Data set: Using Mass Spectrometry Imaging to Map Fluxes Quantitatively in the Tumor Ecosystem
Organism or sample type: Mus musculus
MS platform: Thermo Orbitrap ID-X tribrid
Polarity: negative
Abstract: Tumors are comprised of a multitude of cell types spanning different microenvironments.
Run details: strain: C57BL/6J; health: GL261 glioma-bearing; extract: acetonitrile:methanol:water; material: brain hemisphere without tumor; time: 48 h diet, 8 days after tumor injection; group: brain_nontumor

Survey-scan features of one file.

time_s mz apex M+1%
36 94.980 7.6e4 -
40 747.517 5.7e5 38
40 748.486 2.8e5 84
40 797.533 2.2e5 -
40 761.995 2.1e5 -
40 760.485 2.1e5 -
40 736.484 2.1e5 66
40 772.486 2.0e5 -
40 747.478 2.0e5 95
40 473.283 1.9e5 -
40 92.838 1.9e5 -
40 865.502 1.7e5 -
40 769.502 1.5e5 45
40 701.512 1.5e5 -
40 738.502 1.3e5 30
40 759.478 1.2e5 -
40 773.995 1.1e5 -
40 784.485 9.6e4 58
40 771.478 7.4e4 -
40 724.986 7.2e4 -
40 415.753 5.9e4 -
40 710.469 4.3e4 -
41 834.528 1.4e7 49
41 416.761 2.8e6 47
41 885.549 2.4e6 -
41 788.544 1.1e6 50
41 786.529 6.5e5 42
41 810.529 5.9e5 39
41 857.518 5.0e5 -
41 92.726 5.0e5 -
41 103.040 4.8e5 4
41 838.560 4.7e5 54
41 806.545 2.9e5 34
41 760.513 2.4e5 -
41 832.513 2.4e5 62
41 393.768 2.4e5 48
41 91.022 2.0e5 -
41 392.761 1.9e5 -
41 673.481 1.9e5 -
41 76.970 1.8e5 -
41 327.226 1.6e5 -
41 173.494 1.6e5 -
41 255.226 1.5e5 -
41 311.169 1.5e5 -
41 404.761 1.3e5 39
41 92.838 1.3e5 -
41 418.776 1.2e5 54
41 92.727 1.1e5 -
41 806.497 1.1e5 64
41 298.943 9.5e4 -
41 723.497 9.1e4 -
41 881.519 8.2e4 -
41 327.223 7.5e4 -
41 773.532 7.2e4 -
41 440.761 7.1e4 76
41 339.200 6.1e4 -
41 818.533 5.5e4 -
41 721.501 5.1e4 -
41 813.548 4.5e4 -
41 809.513 4.4e4 -
41 112.052 3.3e4 -
41 337.205 3.3e4 -
43 303.233 2.4e7 21
43 283.264 1.6e7 20
43 327.233 3.6e6 22
43 255.228 4.5e5 19
43 331.264 3.0e5 24
43 305.248 2.6e5 18
43 329.269 2.1e5 26
43 309.280 1.9e5 27
43 265.148 1.7e5 -
43 325.184 1.4e5 12
43 301.238 1.3e5 14
43 92.726 1.1e5 -
43 329.248 9.9e4 32
43 307.264 8.1e4 -
43 75.808 6.7e4 -
43 349.238 6.5e4 -
43 607.473 6.2e4 -
43 297.153 5.6e4 -
43 70.816 4.3e4 -
43 277.218 4.2e4 -
43 311.295 3.3e4 -
45 255.233 1.3e7 18
45 281.249 6.7e6 19
45 239.129 7.0e5 12
45 313.238 5.4e5 20
45 279.233 5.0e5 19
45 253.218 4.7e5 20
45 269.249 1.5e5 -
45 293.170 1.3e5 -
45 241.217 8.6e4 -
45 196.142 5.1e4 -
45 248.080 5.1e4 -
45 267.233 4.6e4 -
45 269.213 4.5e4 -
45 225.186 4.4e4 -
45 309.172 3.8e4 -
45 299.259 3.1e4 -
46 293.176 2.9e6 17
46 199.170 7.8e5 14
46 213.186 6.4e5 11
46 227.202 3.1e5 15
46 236.106 3.0e5 18
46 790.538 2.6e5 52
46 221.155 2.5e5 12
46 746.512 1.9e5 -
46 766.539 1.9e5 57
46 762.508 1.7e5 44
46 774.543 1.5e5 41
46 173.496 9.4e4 -
46 772.528 8.4e4 -
46 171.137 7.6e4 -
46 750.543 7.5e4 -
46 301.217 7.1e4 -
46 157.120 6.6e4 -
46 285.222 6.3e4 -
46 722.510 6.2e4 -
46 220.147 5.9e4 -
46 749.528 5.0e4 -
46 143.107 4.0e4 -
46 187.134 4.0e4 -
46 309.222 2.8e4 -
48 158.127 6.3e5 -
48 169.123 8.7e4 -
48 866.556 7.6e4 49
48 191.108 5.9e4 -
48 568.268 5.7e4 47
48 619.288 5.4e4 33
48 183.139 4.0e4 -
48 229.145 4.0e4 -
48 788.523 3.9e4 66
48 197.155 3.9e4 -
48 203.129 3.1e4 -
48 186.158 2.8e4 -
50 820.570 3.4e5 52
50 794.553 1.0e5 38
50 842.555 1.0e5 43
50 173.118 6.6e4 -
50 870.585 6.3e4 46
50 804.577 5.4e4 -
50 848.601 5.3e4 58
50 213.150 4.0e4 -
50 215.165 3.5e4 -
51 143.108 1.2e6 8
51 163.076 2.6e5 13
51 185.118 7.8e4 -
51 89.024 5.5e4 -
51 112.985 5.3e4 -
51 177.092 4.6e4 -
51 459.202 4.3e4 -
51 201.113 3.8e4 -
51 868.568 3.5e4 -
51 187.097 3.4e4 -
51 215.093 3.2e4 -
51 199.134 2.7e4 -
53 171.103 2.4e5 10
53 129.092 2.0e5 -
53 91.022 2.0e5 -
53 145.087 1.1e5 -
53 205.160 8.7e4 14
53 242.176 7.8e4 -
53 183.102 4.4e4 -
53 175.097 3.9e4 -
55 76.970 2.1e5 -
55 157.087 6.6e4 -
55 103.039 5.8e4 -
55 189.113 2.9e4 -
55 885.550 2.9e4 -
55 126.905 2.6e4 -
56 185.082 2.8e4 -
58 187.098 8.8e5 2
58 149.061 1.5e5 -
58 524.279 6.3e4 32
58 227.129 4.4e4 -
58 500.279 3.6e4 -
58 480.310 3.5e4 -
58 584.356 3.3e4 26
58 169.087 2.7e4 12
60 482.254 1.4e5 49
60 582.341 4.9e4 39
60 185.118 3.4e4 -
61 76.970 1.8e5 -
61 556.325 1.8e5 22
61 468.239 4.1e4 49
61 166.054 3.3e4 -
63 94.981 4.2e5 -
63 161.082 2.9e4 -
65 91.022 2.5e5 -
65 89.024 1.4e5 5
65 104.043 6.8e4 12
65 101.024 6.0e4 -
65 85.030 3.4e4 -
65 93.001 3.3e4 -
65 115.040 2.7e4 -
68 166.054 5.3e4 -
68 75.008 2.7e4 -
68 128.035 2.6e4 5
70 116.928 4.2e4 -
72 94.981 4.3e5 -
76 194.906 3.5e4 -
83 89.024 1.2e6 4
83 75.009 5.9e5 -
85 108.996 3.3e4 -
85 129.019 3.1e4 4
87 115.003 6.4e4 3
89 75.009 4.8e5 -
89 94.981 4.5e5 -
89 76.970 1.6e5 -
91 116.928 9.9e4 -
91 121.041 3.0e4 -
95 91.022 1.5e5 -
97 94.980 5.8e4 -
97 820.573 4.0e4 -
98 89.024 1.6e6 -
98 76.970 1.6e5 -
98 112.985 7.0e4 -
98 99.926 5.9e4 -
98 112.052 3.5e4 -
98 117.928 3.0e4 -
102 94.980 8.1e4 -
104 116.928 3.4e5 -
106 83.025 7.8e4 -
106 117.929 3.6e4 -
108 556.325 5.5e4 20
108 237.125 4.4e4 10
108 87.009 4.1e4 -
110 89.024 1.7e6 11
112 85.030 7.5e4 -
112 771.928 5.1e4 77
114 482.254 4.0e5 -
114 101.024 3.3e4 -
114 126.905 3.2e4 -
114 101.943 2.7e4 -
117 218.103 2.2e5 6
117 166.018 8.4e4 3
119 187.042 2.5e5 2
119 186.045 5.8e4 -
123 187.042 5.8e5 6
126 221.012 3.5e4 -
128 90.028 3.1e5 -
128 186.045 1.8e5 3
130 89.024 7.8e6 3
130 270.976 2.7e4 -
132 76.970 1.5e5 -
135 89.024 5.7e6 4
135 103.040 2.2e5 -
135 166.054 3.0e4 -
137 152.001 3.8e4 -
137 194.906 3.0e4 -
137 76.969 2.7e4 -
139 129.019 2.9e4 -
141 152.002 2.1e5 -
141 134.047 1.2e5 -
145 94.981 5.9e5 0
145 76.970 2.0e5 -
145 116.928 4.5e4 -
145 166.054 4.2e4 -
145 95.980 3.2e4 13
147 79.957 2.7e4 -
149 153.998 3.0e4 -
151 135.050 5.9e4 -
154 129.019 4.6e4 -
154 92.025 2.8e4 -
156 134.047 3.4e6 6
158 94.981 5.7e5 -
158 134.045 3.1e5 6
158 103.040 2.8e5 4
158 134.044 8.8e4 -
160 89.024 6.1e5 -
160 533.186 2.5e5 12
160 107.036 1.1e5 3
160 312.095 5.7e4 12
160 92.025 3.8e4 -
160 112.985 3.0e4 -
160 534.187 2.9e4 21
161 76.970 2.4e5 -
161 266.090 1.4e5 7
161 135.044 6.3e4 5
161 129.019 6.1e4 5
161 128.035 3.8e4 -
163 191.020 4.2e4 7
165 89.024 5.3e5 -
165 112.052 2.7e4 -
169 124.991 4.8e5 1
169 79.957 1.0e5 -
169 128.035 8.4e4 4
174 112.052 4.0e4 5
176 94.981 6.7e5 -
176 103.040 2.8e5 -
176 79.957 1.1e5 -
176 128.035 1.1e5 -
176 91.040 4.3e4 3
176 95.980 3.3e4 14
176 201.113 3.2e4 9
178 76.970 2.1e5 -
180 75.008 4.0e4 -
182 116.928 4.3e4 -
184 111.019 1.1e5 9
184 166.054 5.0e4 -
186 112.985 3.0e4 -
188 75.009 2.3e5 2
188 194.906 3.4e4 -
190 111.019 4.1e4 -
192 306.058 4.1e4 8
194 111.020 4.4e5 4
194 75.009 3.2e5 2
194 243.062 2.8e5 7
194 94.980 1.0e5 -
194 487.133 3.6e4 15
195 135.031 4.3e5 5
195 171.066 1.6e5 6
195 80.916 5.8e4 -
195 78.918 5.6e4 -
195 217.083 5.5e4 7
195 127.076 4.8e4 6
195 146.046 2.7e4 5
197 103.040 2.5e5 -
199 92.025 7.4e4 3
201 80.917 2.2e5 -
201 78.919 2.0e5 -
203 94.981 6.4e5 -
205 187.072 4.0e4 6
205 272.944 3.7e4 6
205 270.946 3.3e4 5
205 154.947 3.0e4 -
207 103.040 3.0e5 -
207 91.022 1.5e5 -
207 129.019 6.2e4 -
207 172.958 3.3e4 -
209 76.970 2.2e5 -
211 89.024 2.3e5 -
211 116.928 4.7e4 -
211 76.969 3.5e4 -
211 95.980 3.4e4 14
213 103.040 3.3e5 -
213 164.071 5.0e4 -
215 76.970 2.1e5 -
216 94.981 7.1e5 -
216 89.024 2.3e5 3
216 166.054 7.1e4 -
216 191.020 3.3e4 -
218 164.072 1.1e5 9
218 255.233 5.6e4 16
218 154.947 3.9e4 -
220 116.928 5.9e4 -
222 254.015 9.1e4 6
222 129.019 7.8e4 -
222 172.958 4.9e4 -
222 95.980 3.6e4 -
222 112.986 2.7e4 -
224 194.906 6.1e4 -
228 94.981 6.4e5 -
228 76.970 2.0e5 -
230 94.980 8.3e4 -
230 151.026 6.5e4 -
232 708.348 1.5e5 118
236 76.970 1.8e5 -
236 134.894 4.4e4 -
236 130.087 2.7e4 -
241 78.959 3.1e4 -
243 152.996 5.3e4 -
245 130.087 1.5e5 7
247 94.981 5.7e5 -
247 76.970 1.9e5 -
247 91.022 1.2e5 8
249 226.996 8.4e5 7
249 134.895 2.0e5 -
249 226.012 3.7e4 8
251 267.073 1.9e6 11
251 303.050 1.7e5 8
251 136.892 6.6e4 -
251 226.993 6.0e4 -
251 571.131 3.5e4 20
251 208.935 3.4e4 -
252 208.986 5.9e4 6
252 94.980 3.2e4 -
254 226.997 9.0e5 6
254 96.970 3.9e4 -
254 142.998 2.7e4 -
256 135.030 2.3e5 3
256 173.009 5.2e4 5
256 135.028 3.5e4 13
256 76.969 3.2e4 -
258 135.030 2.1e5 4
258 191.020 3.7e4 -
260 147.030 2.8e4 -
262 99.009 4.2e4 5
262 194.906 3.3e4 -
264 129.019 1.1e5 3
264 111.009 2.8e4 -
265 76.970 2.0e5 -
265 89.024 1.8e5 3
265 163.061 2.7e4 5
267 94.980 8.0e4 -
267 179.056 5.1e4 6
269 94.981 6.3e5 -
269 103.040 2.8e5 -
269 254.015 1.5e5 5
269 166.054 8.3e4 -
